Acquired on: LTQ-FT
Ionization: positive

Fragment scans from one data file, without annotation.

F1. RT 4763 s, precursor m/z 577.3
<peaks>
- 243.2 <17>
- 261.3 <14>
- 299.3 <3>
- 317.2 <26>
- 335.3 <100>
- 415.2 <17>
- 423.3 <5>
- 559.2 <61>
</peaks>

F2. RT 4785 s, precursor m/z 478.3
<peaks>
- 337.4 <100>
- 460.3 <4>
</peaks>

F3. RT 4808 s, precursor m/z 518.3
<peaks>
- 184.1 <100>
- 500.4 <54>
</peaks>

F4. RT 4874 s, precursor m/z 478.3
<peaks>
- 263.3 <4>
- 337.3 <75>
- 417.1 <3>
- 460.2 <100>
</peaks>

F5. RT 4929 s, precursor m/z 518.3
<peaks>
- 184.0 <35>
- 500.4 <100>
</peaks>

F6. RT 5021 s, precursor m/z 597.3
<peaks>
- 245.3 <3>
- 261.1 <5>
- 263.2 <3>
- 317.3 <8>
- 319.4 <2>
- 335.1 <5>
- 337.3 <100>
- 523.2 <3>
- 561.3 <13>
- 578.6 <4>
- 579.3 <22>
</peaks>

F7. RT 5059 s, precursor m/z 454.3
<peaks>
- 313.2 <100>
- 436.2 <4>
</peaks>

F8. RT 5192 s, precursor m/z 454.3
<peaks>
- 313.4 <65>
- 393.3 <5>
- 436.2 <100>
</peaks>

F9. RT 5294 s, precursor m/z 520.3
<peaks>
- 184.0 <100>
- 502.4 <56>
</peaks>

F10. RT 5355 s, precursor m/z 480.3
<peaks>
- 339.4 <77>
- 419.2 <7>
- 462.2 <100>
</peaks>

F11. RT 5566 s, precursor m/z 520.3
<peaks>
- 184.0 <37>
- 502.4 <100>
</peaks>

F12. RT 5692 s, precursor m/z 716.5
<peaks>
- 573.8 <4>
- 574.7 <20>
- 575.5 <100>
</peaks>

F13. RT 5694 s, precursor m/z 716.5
<peaks>
- 573.5 <3>
- 574.6 <22>
- 575.5 <100>
</peaks>

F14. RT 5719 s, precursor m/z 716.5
<peaks>
- 574.7 <20>
- 575.5 <100>
</peaks>

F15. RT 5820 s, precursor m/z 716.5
<peaks>
- 574.8 <10>
- 575.5 <100>
</peaks>

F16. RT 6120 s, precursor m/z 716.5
<peaks>
- 575.5 <100>
</peaks>

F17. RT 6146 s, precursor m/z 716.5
<peaks>
- 575.5 <100>
</peaks>
